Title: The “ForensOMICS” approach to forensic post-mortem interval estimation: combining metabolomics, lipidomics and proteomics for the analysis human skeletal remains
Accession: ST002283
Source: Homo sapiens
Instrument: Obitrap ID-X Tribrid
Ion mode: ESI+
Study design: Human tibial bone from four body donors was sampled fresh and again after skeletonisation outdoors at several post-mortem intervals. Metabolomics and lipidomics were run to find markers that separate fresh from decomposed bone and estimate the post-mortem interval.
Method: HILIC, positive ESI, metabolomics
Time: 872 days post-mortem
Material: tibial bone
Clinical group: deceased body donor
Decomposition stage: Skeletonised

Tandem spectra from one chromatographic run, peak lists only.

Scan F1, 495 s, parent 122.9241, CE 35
80.0490 Th, 100
102.0305 Th, 78
106.9903 Th, 81
107.8746 Th, 74

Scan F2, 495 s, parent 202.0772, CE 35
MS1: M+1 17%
52.9662 Th, 3
59.0690 Th, 3
101.0695 Th, 3
144.8230 Th, 3
202.0770 Th, 100

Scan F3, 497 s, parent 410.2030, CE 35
74.9953 Th, 66
98.0594 Th, 100
98.9410 Th, 67
115.0862 Th, 77
307.6993 Th, 66
316.8256 Th, 58

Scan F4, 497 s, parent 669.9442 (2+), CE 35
147.3456 Th, 55
147.3544 Th, 81
147.3638 Th, 61
147.3737 Th, 73
173.4601 Th, 100
312.5249 Th, 47
559.0633 Th, 46
928.3408 Th, 54
1293.8209 Th, 71
1307.0472 Th, 49

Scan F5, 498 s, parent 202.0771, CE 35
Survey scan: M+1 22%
58.0647 Th, 4
84.0803 Th, 4
144.1013 Th, 100
202.0770 Th, 53

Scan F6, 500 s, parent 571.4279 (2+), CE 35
133.0854 Th, 41
173.4597 Th, 100
198.1434 Th, 21
248.8120 Th, 22
276.7281 Th, 25
283.1400 Th, 62
374.4615 Th, 25
567.7117 Th, 21
635.6760 Th, 24
1135.4962 Th, 24

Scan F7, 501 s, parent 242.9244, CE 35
60.0871 Th, 95
73.8808 Th, 97
241.1177 Th, 100

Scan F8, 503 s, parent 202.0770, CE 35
58.0648 Th, 4
84.0804 Th, 3
144.1013 Th, 100
202.0770 Th, 5

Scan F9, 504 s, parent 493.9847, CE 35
89.0592 Th, 100
133.0852 Th, 54
206.9423 Th, 41
348.7184 Th, 42
387.2728 Th, 43
417.8051 Th, 53
437.1769 Th, 50

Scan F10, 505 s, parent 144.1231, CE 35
58.0648 Th, 100
72.0804 Th, 7
84.0804 Th, 77
102.0545 Th, 10

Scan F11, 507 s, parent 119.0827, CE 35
50.9960 Th, 4
58.0648 Th, 70
59.0682 Th, 100
59.0726 Th, 35
60.0760 Th, 56
73.9094 Th, 3
80.0207 Th, 4
92.9255 Th, 4
103.9378 Th, 4

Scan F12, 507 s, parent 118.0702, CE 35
58.0648 Th, 100
59.0726 Th, 32

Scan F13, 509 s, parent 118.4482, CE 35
58.0648 Th, 100
59.0726 Th, 56

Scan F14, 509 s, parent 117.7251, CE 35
58.0648 Th, 100
59.0726 Th, 52
72.0804 Th, 7

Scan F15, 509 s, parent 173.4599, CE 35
55.2274 Th, 43
68.3920 Th, 43
71.5848 Th, 44
87.6784 Th, 55
125.0776 Th, 46
147.3384 Th, 59
147.3478 Th, 87
147.3579 Th, 89
147.3673 Th, 62
173.4572 Th, 100

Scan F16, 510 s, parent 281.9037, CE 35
87.0436 Th, 40
90.9762 Th, 100
125.1394 Th, 37
175.9510 Th, 42
180.2316 Th, 40

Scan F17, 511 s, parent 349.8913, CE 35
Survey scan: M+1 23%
90.9764 Th, 100
185.0839 Th, 35
314.2593 Th, 33
340.0730 Th, 34

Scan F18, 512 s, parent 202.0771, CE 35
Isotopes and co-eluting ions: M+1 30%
58.0648 Th, 5
68.0950 Th, 3
70.0835 Th, 3
84.0804 Th, 4
121.8515 Th, 3
144.1013 Th, 100
202.0769 Th, 96

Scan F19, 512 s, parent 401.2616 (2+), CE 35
147.3292 Th, 64
147.3457 Th, 87
147.3557 Th, 100
147.3647 Th, 94
147.3741 Th, 71
147.3825 Th, 51
173.4558 Th, 63
173.4631 Th, 83
202.3676 Th, 51
371.6309 Th, 65

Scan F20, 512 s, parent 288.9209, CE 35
57.0696 Th, 94
90.9760 Th, 100
93.0958 Th, 45
93.9055 Th, 48
101.0954 Th, 41
148.8831 Th, 43
171.1377 Th, 99
176.0072 Th, 45
178.9642 Th, 39
205.0504 Th, 39

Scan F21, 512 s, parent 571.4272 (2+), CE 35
133.0852 Th, 40
173.4556 Th, 99
173.4648 Th, 100
177.1119 Th, 35
299.1353 Th, 32
362.7073 Th, 32
499.9487 Th, 41
534.9019 Th, 42
563.9188 Th, 34
675.1607 Th, 34

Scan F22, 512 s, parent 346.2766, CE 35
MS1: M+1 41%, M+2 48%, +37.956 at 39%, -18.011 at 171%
63.9453 Th, 33
75.0257 Th, 67
93.0361 Th, 100
136.0749 Th, 42
144.0941 Th, 30
157.8685 Th, 31
304.2291 Th, 86
324.2559 Th, 31

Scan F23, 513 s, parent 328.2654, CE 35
75.0259 Th, 35
93.0361 Th, 84
98.9837 Th, 100
107.0970 Th, 28
117.0725 Th, 41
155.8459 Th, 28
159.1669 Th, 27
181.9469 Th, 30
181.9565 Th, 28
254.8959 Th, 29

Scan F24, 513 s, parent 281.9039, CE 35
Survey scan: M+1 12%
90.9761 Th, 100
132.0990 Th, 34
189.9350 Th, 39
209.2196 Th, 33

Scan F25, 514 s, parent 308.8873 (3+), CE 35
120.6962 Th, 27
134.6876 Th, 31
138.9010 Th, 31
141.1500 Th, 27
173.4582 Th, 100
185.9986 Th, 29
257.8752 Th, 75
388.2686 Th, 37
448.3202 Th, 38
574.6076 Th, 34

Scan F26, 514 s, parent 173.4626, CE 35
52.8093 Th, 40
56.8957 Th, 40
71.0158 Th, 39
133.2881 Th, 45
147.3251 Th, 44
147.3428 Th, 49
147.3524 Th, 68
147.3612 Th, 100
147.3709 Th, 46
173.4629 Th, 80

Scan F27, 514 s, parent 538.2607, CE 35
80.0539 Th, 31
89.0590 Th, 43
103.1084 Th, 27
135.9961 Th, 26
183.9141 Th, 32
296.1229 Th, 84
352.7131 Th, 31
367.1612 Th, 100
406.4900 Th, 35
424.1826 Th, 91

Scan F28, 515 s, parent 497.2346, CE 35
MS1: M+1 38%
70.0648 Th, 98
85.1406 Th, 55
173.4595 Th, 100
179.5226 Th, 60
254.9325 Th, 55
283.4010 Th, 54
424.4098 Th, 65

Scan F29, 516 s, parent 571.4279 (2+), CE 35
133.0853 Th, 100
147.3424 Th, 47
147.3514 Th, 58
147.3613 Th, 65
173.4571 Th, 79
173.4640 Th, 53
202.6727 Th, 45
735.3333 Th, 49
799.2856 Th, 47
1069.1595 Th, 45

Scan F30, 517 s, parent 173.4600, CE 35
58.9922 Th, 75
59.0305 Th, 72
67.9351 Th, 93
83.9326 Th, 71
90.9392 Th, 79
129.0122 Th, 76
140.1299 Th, 100

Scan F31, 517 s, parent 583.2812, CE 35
103.9583 Th, 25
140.8295 Th, 28
266.1343 Th, 33
282.2781 Th, 32
296.1232 Th, 86
313.0844 Th, 29
367.1601 Th, 70
424.1812 Th, 100
495.2194 Th, 53

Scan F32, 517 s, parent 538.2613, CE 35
80.0335 Th, 60
89.0595 Th, 100
111.8396 Th, 69
155.1654 Th, 75
242.7246 Th, 62
290.3611 Th, 76

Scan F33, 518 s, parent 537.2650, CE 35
89.0592 Th, 55
128.1706 Th, 42
135.1222 Th, 36
171.0294 Th, 30
199.0893 Th, 38
251.9092 Th, 36
282.2780 Th, 100
329.3750 Th, 35
481.9438 Th, 36

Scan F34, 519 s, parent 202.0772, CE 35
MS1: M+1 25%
109.0227 Th, 3
118.1412 Th, 3
144.1012 Th, 34
179.8406 Th, 3
202.0769 Th, 100

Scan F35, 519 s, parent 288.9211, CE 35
57.0696 Th, 81
86.0960 Th, 37
90.9762 Th, 98
101.1350 Th, 30
171.1375 Th, 100
235.8567 Th, 35

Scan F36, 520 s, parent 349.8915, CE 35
60.0855 Th, 22
90.9762 Th, 100
166.9012 Th, 25
182.0600 Th, 23
195.2425 Th, 23
196.7762 Th, 25

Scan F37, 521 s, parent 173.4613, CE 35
62.0147 Th, 84
70.0846 Th, 97
76.0607 Th, 100
112.0463 Th, 90
154.9308 Th, 96

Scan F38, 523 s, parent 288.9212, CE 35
57.0695 Th, 82
90.9761 Th, 91
108.0771 Th, 27
151.8270 Th, 25
171.1373 Th, 100
209.2213 Th, 36
220.9347 Th, 27

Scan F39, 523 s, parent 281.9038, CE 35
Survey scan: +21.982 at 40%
90.9761 Th, 100
100.0627 Th, 39
182.1574 Th, 44
207.2136 Th, 42

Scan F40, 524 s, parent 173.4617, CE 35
108.9770 Th, 79
115.1370 Th, 82
116.0697 Th, 100
134.8942 Th, 87
136.0695 Th, 82

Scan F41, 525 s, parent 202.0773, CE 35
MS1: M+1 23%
120.9304 Th, 3
123.9046 Th, 3
144.1013 Th, 9
202.0768 Th, 100

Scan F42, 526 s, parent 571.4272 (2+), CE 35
173.4603 Th, 100
183.5545 Th, 37
233.1273 Th, 37
260.2161 Th, 43
296.2027 Th, 43
370.3458 Th, 41
383.7290 Th, 44
689.2446 Th, 47
737.2531 Th, 40
752.2223 Th, 52

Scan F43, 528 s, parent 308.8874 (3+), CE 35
117.0903 Th, 68
147.3451 Th, 62
147.3543 Th, 93
147.3640 Th, 100
173.4576 Th, 70
173.4646 Th, 59
257.8766 Th, 65
360.5894 Th, 69
381.8683 Th, 58
914.2414 Th, 67

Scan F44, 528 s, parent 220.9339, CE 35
54.8450 Th, 46
75.2309 Th, 45
90.9763 Th, 75
91.2930 Th, 46
147.3452 Th, 60
147.3551 Th, 76
147.3646 Th, 61
147.3743 Th, 85
147.3853 Th, 49
173.4587 Th, 100

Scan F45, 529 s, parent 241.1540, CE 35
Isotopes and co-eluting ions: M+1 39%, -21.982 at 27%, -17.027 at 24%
82.9035 Th, 22
93.9261 Th, 21
196.2494 Th, 20
220.2381 Th, 21
221.8081 Th, 23
241.1541 Th, 100

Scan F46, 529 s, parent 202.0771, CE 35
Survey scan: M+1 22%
139.1103 Th, 3
144.1011 Th, 12
180.8635 Th, 3
202.0770 Th, 100

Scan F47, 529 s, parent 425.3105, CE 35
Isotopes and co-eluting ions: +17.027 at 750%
67.3787 Th, 52
71.2408 Th, 51
95.0420 Th, 56
100.6288 Th, 55
117.2781 Th, 50
129.2352 Th, 52
156.0547 Th, 62
173.3900 Th, 63
173.4577 Th, 100
359.3487 Th, 61

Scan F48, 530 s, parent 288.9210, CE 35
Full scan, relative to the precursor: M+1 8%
57.0695 Th, 40
90.9762 Th, 100
171.1372 Th, 43
220.9338 Th, 21

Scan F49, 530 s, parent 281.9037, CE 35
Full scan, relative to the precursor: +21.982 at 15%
76.2822 Th, 19
79.7682 Th, 18
88.6352 Th, 20
90.9761 Th, 67
108.6985 Th, 19
139.2186 Th, 18
173.4592 Th, 100
173.4668 Th, 28
204.3728 Th, 19
278.0932 Th, 19

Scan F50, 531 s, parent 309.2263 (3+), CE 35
122.2629 Th, 23
173.4540 Th, 45
173.4631 Th, 100
190.4463 Th, 26
236.2410 Th, 29
291.5420 Th, 27
319.7428 Th, 28
385.5360 Th, 24
424.3628 Th, 30
479.2670 Th, 27

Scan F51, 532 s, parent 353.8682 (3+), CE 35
103.0749 Th, 29
173.4626 Th, 93
184.1768 Th, 25
224.7066 Th, 31
256.2664 Th, 26
258.8946 Th, 46
325.8727 Th, 100
331.1145 Th, 33
591.4290 Th, 28
888.0518 Th, 28

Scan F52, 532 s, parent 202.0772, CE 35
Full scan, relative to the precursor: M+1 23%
58.0649 Th, 4
136.8276 Th, 3
144.1013 Th, 10
202.0770 Th, 100

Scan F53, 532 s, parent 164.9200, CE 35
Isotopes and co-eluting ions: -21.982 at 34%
58.0352 Th, 32
64.2982 Th, 29
90.4038 Th, 30
110.3751 Th, 31
147.3319 Th, 31
147.3393 Th, 57
147.3478 Th, 32
147.3580 Th, 100
147.3671 Th, 47
147.3846 Th, 29

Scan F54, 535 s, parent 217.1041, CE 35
67.9891 Th, 8
69.0163 Th, 8
80.9475 Th, 75
108.0547 Th, 8
217.1040 Th, 100

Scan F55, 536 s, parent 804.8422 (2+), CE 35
158.9633 Th, 32
226.9506 Th, 100
294.9374 Th, 7
362.9257 Th, 39
430.9129 Th, 43
498.9003 Th, 17
566.8889 Th, 14
634.8737 Th, 8
702.8614 Th, 13
770.8477 Th, 9

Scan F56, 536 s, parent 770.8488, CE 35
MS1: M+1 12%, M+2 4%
90.9762 Th, 26
158.9634 Th, 38
226.9505 Th, 100
294.9377 Th, 6
362.9252 Th, 42
430.9123 Th, 39
498.8990 Th, 5
566.8864 Th, 3
634.8734 Th, 2

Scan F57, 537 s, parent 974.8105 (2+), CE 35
158.9634 Th, 23
226.9506 Th, 100
294.9376 Th, 6
362.9254 Th, 42
430.9125 Th, 56
498.8996 Th, 25
566.8859 Th, 36
634.8729 Th, 16
702.8600 Th, 14
770.8463 Th, 7

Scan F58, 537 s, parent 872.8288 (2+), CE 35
158.9634 Th, 31
173.4636 Th, 14
226.9507 Th, 100
362.9254 Th, 40
430.9127 Th, 48
498.8998 Th, 16
566.8859 Th, 15
634.8735 Th, 16
702.8608 Th, 20
770.8489 Th, 14

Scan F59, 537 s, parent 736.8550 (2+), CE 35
147.3523 Th, 5
147.3622 Th, 6
158.9634 Th, 36
226.9507 Th, 100
362.9258 Th, 35
430.9130 Th, 30
498.9005 Th, 14
566.8882 Th, 15
634.8751 Th, 11
702.8601 Th, 11

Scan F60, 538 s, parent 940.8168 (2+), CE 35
158.9635 Th, 28
173.4583 Th, 20
226.9507 Th, 100
362.9254 Th, 39
430.9124 Th, 41
498.8998 Th, 15
566.8852 Th, 16
634.8735 Th, 12
770.8469 Th, 14
838.8321 Th, 14

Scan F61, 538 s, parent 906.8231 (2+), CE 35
158.9634 Th, 28
226.9507 Th, 100
294.9376 Th, 6
362.9255 Th, 36
430.9125 Th, 45
498.8997 Th, 21
566.8858 Th, 17
634.8732 Th, 9
702.8600 Th, 8
770.8459 Th, 5

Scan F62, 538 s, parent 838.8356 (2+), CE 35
158.9634 Th, 22
173.4574 Th, 6
226.9507 Th, 100
294.9380 Th, 6
362.9255 Th, 39
430.9126 Th, 61
498.8998 Th, 22
566.8862 Th, 18
634.8738 Th, 8
702.8610 Th, 4

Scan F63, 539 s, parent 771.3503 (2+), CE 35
158.9633 Th, 34
226.9505 Th, 100
227.9538 Th, 4
294.9378 Th, 6
362.9252 Th, 43
430.9124 Th, 43
431.9157 Th, 3
498.8994 Th, 11
566.8851 Th, 5
702.8597 Th, 2

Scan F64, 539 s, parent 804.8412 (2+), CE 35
158.9634 Th, 28
226.9507 Th, 100
362.9258 Th, 33
430.9129 Th, 40
498.9005 Th, 13
566.8875 Th, 13
634.8748 Th, 11
702.8623 Th, 11
770.8487 Th, 11
838.8361 Th, 6

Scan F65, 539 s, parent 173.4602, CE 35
138.2146 Th, 51
139.4988 Th, 47
147.3398 Th, 62
147.3485 Th, 80
147.3586 Th, 84
147.3666 Th, 100
147.3770 Th, 55
147.3847 Th, 49
173.4568 Th, 69
173.4637 Th, 60

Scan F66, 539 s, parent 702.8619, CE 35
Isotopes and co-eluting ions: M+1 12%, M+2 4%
90.9768 Th, 37
158.9646 Th, 40
226.9523 Th, 100
294.9401 Th, 7
362.9284 Th, 42
430.9161 Th, 21

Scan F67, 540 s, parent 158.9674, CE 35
90.9762 Th, 100

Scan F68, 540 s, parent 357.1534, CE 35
63.9244 Th, 36
68.9797 Th, 35
172.9376 Th, 33
192.0469 Th, 36
243.8324 Th, 33
256.0784 Th, 36
296.2937 Th, 55
357.1520 Th, 100

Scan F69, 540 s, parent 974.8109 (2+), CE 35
158.9634 Th, 21
226.9508 Th, 100
294.9379 Th, 8
362.9256 Th, 41
430.9128 Th, 58
498.8998 Th, 22
566.8863 Th, 29
634.8734 Th, 17
702.8606 Th, 12
770.8479 Th, 6

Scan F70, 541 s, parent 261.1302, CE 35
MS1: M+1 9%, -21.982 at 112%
90.9681 Th, 13
108.0028 Th, 10
251.0569 Th, 11
261.1299 Th, 100

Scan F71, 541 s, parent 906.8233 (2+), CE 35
158.9633 Th, 25
173.4571 Th, 9
226.9505 Th, 100
294.9374 Th, 4
362.9251 Th, 39
430.9121 Th, 46
498.8992 Th, 26
566.8852 Th, 19
634.8721 Th, 11
702.8592 Th, 6

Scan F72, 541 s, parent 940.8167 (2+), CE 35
158.9634 Th, 27
173.4571 Th, 35
226.9507 Th, 100
362.9259 Th, 41
430.9130 Th, 50
498.9002 Th, 22
566.8868 Th, 14
702.8623 Th, 17
770.8484 Th, 15
906.8244 Th, 14

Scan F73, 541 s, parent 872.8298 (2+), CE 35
158.9633 Th, 26
226.9506 Th, 100
362.9255 Th, 39
430.9128 Th, 42
498.8996 Th, 18
566.8862 Th, 18
634.8735 Th, 14
702.8599 Th, 18
770.8494 Th, 14
906.8235 Th, 11

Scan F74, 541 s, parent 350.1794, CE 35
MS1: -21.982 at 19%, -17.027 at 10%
63.9528 Th, 8
82.0918 Th, 9
90.9762 Th, 52
136.8246 Th, 10
140.0546 Th, 9
151.0962 Th, 11
224.2279 Th, 9
350.1804 Th, 100

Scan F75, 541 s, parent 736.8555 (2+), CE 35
147.3571 Th, 12
147.3660 Th, 11
158.9634 Th, 31
173.4589 Th, 11
226.9507 Th, 100
362.9256 Th, 35
430.9127 Th, 34
498.8986 Th, 12
566.8863 Th, 15
634.8784 Th, 12

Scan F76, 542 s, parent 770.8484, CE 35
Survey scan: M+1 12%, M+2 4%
90.9762 Th, 23
158.9634 Th, 34
226.9507 Th, 100
294.9377 Th, 6
362.9256 Th, 42
430.9127 Th, 35
498.9003 Th, 5

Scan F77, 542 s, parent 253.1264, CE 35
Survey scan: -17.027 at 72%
98.9837 Th, 100
106.0596 Th, 37
130.0552 Th, 43
167.0237 Th, 36
184.8886 Th, 53

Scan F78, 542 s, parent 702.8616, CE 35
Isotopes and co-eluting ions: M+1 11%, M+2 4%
90.9762 Th, 38
158.9634 Th, 39
226.9505 Th, 100
294.9377 Th, 8
362.9253 Th, 48
430.9123 Th, 26
498.8993 Th, 3

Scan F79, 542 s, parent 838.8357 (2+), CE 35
158.9634 Th, 25
173.4633 Th, 6
226.9506 Th, 100
294.9384 Th, 7
362.9254 Th, 30
430.9125 Th, 61
498.8996 Th, 18
566.8864 Th, 16
634.8725 Th, 8
826.6378 Th, 2

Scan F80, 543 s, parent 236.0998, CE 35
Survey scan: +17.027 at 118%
54.5197 Th, 7
92.4149 Th, 6
95.0175 Th, 6
103.3925 Th, 6
110.5100 Th, 6
113.3157 Th, 6
169.6021 Th, 7
173.4592 Th, 100
181.4027 Th, 7
213.3941 Th, 6

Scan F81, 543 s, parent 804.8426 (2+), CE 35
147.3392 Th, 25
147.3475 Th, 29
147.3565 Th, 37
147.3656 Th, 34
158.9634 Th, 21
173.4586 Th, 32
226.9506 Th, 100
362.9243 Th, 35
1251.6466 Th, 20
1397.5492 Th, 24

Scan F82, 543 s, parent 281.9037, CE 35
58.2780 Th, 14
80.7625 Th, 15
88.3880 Th, 15
90.9761 Th, 92
104.8477 Th, 15
114.3777 Th, 14
142.3033 Th, 15
173.4600 Th, 100
181.4128 Th, 16
279.2884 Th, 16

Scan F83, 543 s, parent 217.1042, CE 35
57.9163 Th, 8
72.9829 Th, 9
80.9474 Th, 100
90.9760 Th, 18
144.8982 Th, 9
217.1040 Th, 57

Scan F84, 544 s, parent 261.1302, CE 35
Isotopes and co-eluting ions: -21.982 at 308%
72.0786 Th, 19
82.0882 Th, 17
146.9820 Th, 19
158.1850 Th, 17
261.1300 Th, 100

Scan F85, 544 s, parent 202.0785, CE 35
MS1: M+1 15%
65.0138 Th, 3
75.8810 Th, 3
112.0375 Th, 3
137.0614 Th, 3
169.0320 Th, 3
202.0769 Th, 100

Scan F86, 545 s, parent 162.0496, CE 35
50.9288 Th, 35
54.0316 Th, 29
60.0804 Th, 100
102.0909 Th, 49
103.0385 Th, 39

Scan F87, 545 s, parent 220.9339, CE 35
90.9762 Th, 100
100.9778 Th, 30
106.1235 Th, 28
146.0908 Th, 27
175.0741 Th, 29

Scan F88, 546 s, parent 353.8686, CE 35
103.0748 Th, 92
182.7813 Th, 52
258.8931 Th, 100
326.7328 Th, 50
339.1196 Th, 59

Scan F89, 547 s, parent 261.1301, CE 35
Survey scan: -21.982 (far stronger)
67.8866 Th, 23
157.0350 Th, 23
176.8208 Th, 22
225.0027 Th, 31
261.1301 Th, 100

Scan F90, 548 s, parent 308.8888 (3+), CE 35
147.3403 Th, 87
147.3490 Th, 100
147.3590 Th, 100
147.3685 Th, 87
147.3785 Th, 72
173.4613 Th, 87
257.8753 Th, 76
322.3559 Th, 68
722.9867 Th, 68
833.0119 Th, 69

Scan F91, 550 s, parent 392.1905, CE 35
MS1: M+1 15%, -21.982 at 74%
67.0877 Th, 6
69.0348 Th, 7
333.1521 Th, 8
338.3232 Th, 6
392.1902 Th, 100

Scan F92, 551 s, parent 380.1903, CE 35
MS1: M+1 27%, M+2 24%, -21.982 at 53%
72.1027 Th, 17
72.9949 Th, 14
75.9224 Th, 17
80.0519 Th, 16
94.9538 Th, 16
221.8206 Th, 17
245.0739 Th, 17
279.1414 Th, 69
380.1901 Th, 100

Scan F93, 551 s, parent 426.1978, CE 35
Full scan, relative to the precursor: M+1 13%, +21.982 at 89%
70.0648 Th, 100
89.0990 Th, 8
160.0338 Th, 9
228.1332 Th, 21
257.8646 Th, 12
272.7750 Th, 8
287.9839 Th, 7
296.1232 Th, 16
398.2279 Th, 8

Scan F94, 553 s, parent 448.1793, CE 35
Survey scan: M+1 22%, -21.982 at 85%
178.1574 Th, 3
191.9254 Th, 3
197.8902 Th, 3
250.1152 Th, 9
286.1204 Th, 3
307.1363 Th, 3
400.8371 Th, 3
448.1791 Th, 100

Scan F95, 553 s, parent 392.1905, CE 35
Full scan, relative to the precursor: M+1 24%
100.8533 Th, 14
111.0827 Th, 16
215.9536 Th, 14
307.6702 Th, 18
392.1903 Th, 100

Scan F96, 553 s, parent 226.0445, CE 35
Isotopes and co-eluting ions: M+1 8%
65.0126 Th, 10
105.7177 Th, 10
147.3431 Th, 11
147.3521 Th, 15
147.3621 Th, 18
147.3705 Th, 14
147.3811 Th, 9
173.4615 Th, 20
202.8444 Th, 9
226.0441 Th, 100

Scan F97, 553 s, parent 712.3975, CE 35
89.0598 Th, 60
104.9013 Th, 31
133.0863 Th, 42
266.1901 Th, 38
303.0704 Th, 35
340.9541 Th, 33
365.9309 Th, 41
625.0062 Th, 37
712.3991 Th, 100

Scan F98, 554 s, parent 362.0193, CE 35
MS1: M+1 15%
95.9652 Th, 5
148.8632 Th, 6
201.2117 Th, 5
226.0443 Th, 100
233.9972 Th, 7
268.7581 Th, 6

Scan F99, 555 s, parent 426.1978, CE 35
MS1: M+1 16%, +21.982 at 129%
70.0647 Th, 100
103.9313 Th, 31
125.9375 Th, 28
130.1708 Th, 26
197.1781 Th, 28
267.7158 Th, 30

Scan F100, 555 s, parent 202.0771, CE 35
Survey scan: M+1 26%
86.0655 Th, 3
102.0909 Th, 7
129.1366 Th, 3
202.0769 Th, 100
